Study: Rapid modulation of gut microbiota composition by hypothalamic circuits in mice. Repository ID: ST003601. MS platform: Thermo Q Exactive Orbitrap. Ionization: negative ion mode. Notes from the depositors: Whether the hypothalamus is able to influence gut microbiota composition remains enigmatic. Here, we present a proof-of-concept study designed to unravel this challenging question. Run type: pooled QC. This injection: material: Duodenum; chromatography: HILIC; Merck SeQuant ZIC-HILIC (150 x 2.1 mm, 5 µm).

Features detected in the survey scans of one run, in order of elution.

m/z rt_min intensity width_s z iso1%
91.0274 14.75 3.3e5 22 - -
255.0097 14.75 6.0e4 38 - -
276.9706 14.75 3.7e4 58 - -
267.1458 14.80 4.3e5 13 - -
245.0544 14.80 2.8e5 32 - -
296.0515 14.80 2.4e5 32 - -
133.0205 14.80 1.1e5 32 - -
156.0314 14.80 3.1e4 42 - -
364.0391 14.85 5.1e4 38 - -
381.1894 14.85 4.4e4 26 - -
73.0296 14.85 3.3e4 32 - -
253.1305 14.91 3.0e5 13 - -
72.9933 14.91 7.3e4 231 - -
103.0048 14.91 6.7e4 177 - -
454.2890 14.91 4.8e4 19 - -
138.8613 14.91 3.9e4 77 - -
168.9821 14.91 3.5e4 16 - -
137.1057 14.91 3.2e4 35 - -
354.1784 14.96 2.8e5 13 - -
372.2253 14.96 1.8e5 16 - -
182.9979 14.96 1.2e5 35 - -
129.0319 14.96 3.5e4 32 - -
232.9319 15.01 1.3e5 51 - -
393.2143 15.01 9.5e4 13 - -
201.1365 15.01 5.0e4 13 - -
255.0293 15.01 4.3e4 26 - -
235.9266 15.01 3.4e4 42 - -
216.9098 15.07 4.1e5 16 - -
164.9485 15.07 3.8e5 22 - -
280.0261 15.07 3.0e5 19 - -
98.9569 15.07 2.2e5 13 - -
187.9425 15.07 1.6e5 55 - -
377.9937 15.07 1.3e5 10 - -
455.2262 15.07 1.1e5 13 - -
88.9886 15.07 9.9e4 26 - -
159.9663 15.07 9.9e4 26 - -
124.9852 15.07 8.3e4 16 - -
196.8855 15.07 7.9e4 22 - -
191.0205 15.07 7.8e4 32 - -
249.9422 15.07 5.0e4 64 - -
